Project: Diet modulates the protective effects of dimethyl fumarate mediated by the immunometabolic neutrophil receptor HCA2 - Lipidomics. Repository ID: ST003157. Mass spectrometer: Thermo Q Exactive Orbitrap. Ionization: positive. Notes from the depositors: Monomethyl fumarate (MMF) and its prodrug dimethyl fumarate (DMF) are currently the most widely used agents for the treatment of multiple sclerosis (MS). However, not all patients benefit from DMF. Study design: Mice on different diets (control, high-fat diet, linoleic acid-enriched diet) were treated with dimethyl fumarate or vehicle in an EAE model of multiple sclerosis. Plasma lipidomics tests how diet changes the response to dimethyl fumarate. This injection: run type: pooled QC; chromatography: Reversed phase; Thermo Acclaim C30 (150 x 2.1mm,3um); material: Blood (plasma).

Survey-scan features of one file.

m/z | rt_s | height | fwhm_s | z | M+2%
786.5983 | 2202 | 1.2e5 | 9 | - | -
369.3506 | 2202 | 1.2e5 | 14 | - | -
634.8743 | 2204 | 9.7e5 | 8 | - | -
920.8394 | 2204 | 9.6e5 | 8 | 1 | -
566.8870 | 2204 | 9.2e5 | 8 | - | -
702.8617 | 2204 | 9.1e5 | 8 | 1 | -
988.8265 | 2204 | 8.9e5 | 8 | 1 | -
716.8773 | 2204 | 8.8e5 | 8 | 1 | -
852.8524 | 2204 | 8.3e5 | 10 | 1 | -
498.8997 | 2204 | 8.1e5 | 8 | - | -
580.9027 | 2204 | 7.8e5 | 10 | 1 | -
256.2990 | 2204 | 7.8e5 | 10 | 1 | -
770.8489 | 2204 | 7.8e5 | 8 | 1 | -
784.8645 | 2204 | 7.7e5 | 8 | 1 | -
648.8903 | 2204 | 7.6e5 | 10 | 1 | -
430.9124 | 2204 | 7.5e5 | 8 | - | -
1056.8146 | 2204 | 7.2e5 | 8 | 1 | -
838.8361 | 2204 | 7.2e5 | 8 | 1 | -
906.8234 | 2204 | 7.0e5 | 8 | 1 | -
444.9280 | 2204 | 6.9e5 | 8 | - | -
974.8109 | 2204 | 6.5e5 | 8 | 1 | -
512.9154 | 2204 | 6.3e5 | 8 | 1 | -
1124.8021 | 2204 | 6.3e5 | 8 | 1 | -
1042.7980 | 2204 | 5.5e5 | 8 | 1 | -
866.8679 | 2204 | 4.7e5 | 8 | 1 | -
1192.7894 | 2204 | 4.6e5 | 8 | 1 | -
1110.7852 | 2204 | 4.1e5 | 8 | 1 | -
1070.8310 | 2204 | 4.0e5 | 8 | 1 | -
1260.7764 | 2204 | 3.9e5 | 8 | - | -
1002.8434 | 2204 | 3.9e5 | 8 | - | -
1138.8179 | 2204 | 3.7e5 | 8 | 1 | -
730.8930 | 2204 | 3.7e5 | 10 | - | -
934.8562 | 2204 | 3.6e5 | 8 | 1 | -
798.8801 | 2204 | 3.3e5 | 8 | - | -
1328.7632 | 2204 | 3.0e5 | 8 | 1 | -
1178.7723 | 2204 | 2.9e5 | 8 | - | -
662.9056 | 2204 | 2.9e5 | 10 | - | -
594.9182 | 2204 | 2.8e5 | 10 | - | -
1206.8068 | 2204 | 2.6e5 | 8 | 1 | -
458.9437 | 2204 | 2.5e5 | 8 | - | -
1022.8203 | 2204 | 2.5e5 | 8 | - | -
954.8330 | 2204 | 2.4e5 | 8 | - | -
526.9309 | 2204 | 2.3e5 | 10 | - | -
981.8174 | 2204 | 2.2e5 | 8 | - | -
509.8832 | 2204 | 2.1e5 | 14 | - | -
1274.7923 | 2204 | 2.0e5 | 8 | - | -
879.8378 | 2204 | 1.9e5 | 8 | - | -
1396.7512 | 2204 | 1.9e5 | 8 | 1 | -
1246.7586 | 2204 | 1.8e5 | 8 | - | -
1342.7809 | 2204 | 1.8e5 | 8 | - | -
947.8248 | 2204 | 1.7e5 | 11 | - | -
845.8437 | 2204 | 1.6e5 | 8 | - | -
1158.7961 | 2204 | 1.6e5 | 8 | - | -
743.8630 | 2204 | 1.6e5 | 11 | - | -
1314.7485 | 2204 | 1.5e5 | 10 | - | -
886.8457 | 2204 | 1.5e5 | 8 | - | -
777.8567 | 2204 | 1.5e5 | 11 | - | -
1226.7826 | 2204 | 1.5e5 | 13 | - | -
1063.8232 | 2204 | 1.4e5 | 10 | - | -
709.8698 | 2204 | 1.4e5 | 7 | - | -
811.8496 | 2204 | 1.4e5 | 8 | - | -
948.8721 | 2204 | 1.4e5 | 8 | - | -
1410.7698 | 2204 | 1.4e5 | 8 | 1 | -
555.8890 | 2204 | 1.4e5 | 29 | - | -
1097.8155 | 2204 | 1.4e5 | 8 | - | -
818.8589 | 2204 | 1.3e5 | 11 | - | -
523.8983 | 2204 | 1.3e5 | 10 | - | -
1382.7361 | 2204 | 1.3e5 | 10 | - | -
880.8841 | 2204 | 1.3e5 | 10 | - | -
362.9247 | 2204 | 1.2e5 | 8 | - | -
750.8717 | 2204 | 1.2e5 | 10 | - | -
331.0441 | 2207 | 6.1e5 | 7 | - | -
353.0258 | 2207 | 4.2e5 | 6 | - | -
411.0930 | 2207 | 2.4e5 | 11 | 1 | -
375.0077 | 2207 | 2.4e5 | 6 | - | -
396.9899 | 2207 | 2.3e5 | 7 | - | -
337.0738 | 2207 | 1.4e5 | 8 | - | -
464.9778 | 2207 | 1.3e5 | 9 | - | -
346.0105 | 2212 | 1.3e5 | 21 | - | -
302.0203 | 2213 | 1.3e5 | 24 | 1 | -
457.9624 | 2213 | 1.2e5 | 26 | 1 | -
